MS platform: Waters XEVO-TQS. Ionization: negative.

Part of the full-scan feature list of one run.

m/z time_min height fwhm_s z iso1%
281.282 7.99 2.7e7 6 - -
281.474 7.99 2.6e7 6 - -
280.962 7.99 2.5e7 8 - -
281.026 7.99 2.5e7 8 - -
280.898 7.99 2.4e7 8 - -
281.410 7.99 2.2e7 6 - -
280.834 7.99 2.0e7 8 - -
281.538 7.99 2.0e7 6 - -
280.770 7.99 1.6e7 8 - -
280.706 7.99 1.1e7 12 - -
403.193 8.09 3.2e7 12 - -
403.321 8.09 3.0e7 12 - -
403.257 8.09 2.8e7 8 - -
403.064 8.09 2.6e7 10 - -
403.128 8.09 2.4e7 12 - -
403.449 8.09 2.4e7 12 - -
403.000 8.09 2.2e7 14 - -
402.936 8.09 2.2e7 10 - -
402.872 8.09 2.1e7 10 - -
403.513 8.09 1.9e7 12 - -
403.577 8.09 1.5e7 10 - -
181.005 8.16 3.1e7 82 - -
181.133 8.16 2.6e7 88 - -
181.261 8.16 1.1e7 88 - -
180.941 8.19 3.6e7 80 - -
180.813 8.19 3.5e7 80 - -
180.877 8.19 3.4e7 80 - -
180.557 8.19 3.2e7 80 - -
180.685 8.19 3.0e7 88 - -
181.069 8.19 2.9e7 88 - -
180.429 8.19 2.8e7 80 - -
180.365 8.19 2.2e7 82 - -
181.197 8.19 2.1e7 55 - -
179.276 8.19 1.7e7 92 - -
178.764 8.22 6.4e7 88 - -
178.892 8.22 6.2e7 88 - -
178.636 8.22 6.0e7 82 - -
178.956 8.22 5.8e7 88 - -
178.700 8.22 5.8e7 82 - -
178.572 8.22 5.7e7 88 - -
178.508 8.22 5.3e7 94 - -
178.444 8.22 5.2e7 82 - -
179.084 8.22 5.1e7 88 - -
178.380 8.22 4.2e7 90 - -
180.749 8.22 3.4e7 82 - -
178.316 8.22 2.4e7 96 - -
178.828 8.26 6.4e7 92 - -
179.020 8.26 5.5e7 92 - -
179.148 8.26 4.5e7 80 - -
179.212 8.26 3.2e7 75 - -
180.621 8.26 3.1e7 94 - -
180.493 8.26 2.8e7 90 - -
247.409 8.26 1.3e7 80 - -
157.440 8.36 2.4e7 92 - -
180.301 8.36 1.3e7 80 - -
283.587 8.43 1.3e8 10 - -
283.523 8.43 1.3e8 10 - -
283.459 8.43 1.3e8 12 - -
283.395 8.43 1.3e8 12 - -
283.331 8.43 1.3e8 12 - -
283.267 8.43 1.3e8 12 - -
283.203 8.43 1.3e8 14 - -
283.139 8.43 1.3e8 14 - -
283.075 8.43 1.3e8 12 - -
283.011 8.43 1.3e8 12 - -
282.947 8.43 1.3e8 12 - -
282.883 8.43 1.3e8 10 - -
282.819 8.43 1.3e8 8 - -
282.755 8.43 1.3e8 8 - -
283.651 8.43 1.3e8 6 - -
283.779 8.43 6.8e7 6 - -
282.691 8.43 6.0e7 6 - -
283.971 8.43 5.8e7 6 - -
155.967 8.43 3.6e7 110 - -
351.202 8.43 3.6e7 6 - -
157.888 8.43 3.5e7 94 - -
157.696 8.43 3.3e7 102 - -
155.390 8.43 2.7e7 112 - -
158.144 8.43 2.2e7 92 - -
247.857 8.43 1.9e7 90 - -
224.869 8.43 1.8e7 71 - -
257.654 8.43 1.8e7 24 - -
253.684 8.43 1.8e7 18 - -
224.933 8.43 1.8e7 65 - -
253.876 8.43 1.7e7 27 - -
224.805 8.43 1.7e7 75 - -
253.620 8.43 1.6e7 22 - -
253.748 8.43 1.6e7 41 - -
257.846 8.43 1.6e7 33 - -
257.782 8.43 1.6e7 22 - -
224.741 8.43 1.6e7 98 - -
234.666 8.43 1.5e7 88 - -
257.910 8.43 1.5e7 24 - -
234.731 8.43 1.5e7 90 - -
224.997 8.43 1.5e7 90 - -
254.004 8.43 1.5e7 20 - -
253.940 8.43 1.5e7 39 - -
224.677 8.43 1.5e7 84 - -
257.462 8.43 1.5e7 37 - -
253.556 8.43 1.4e7 20 - -
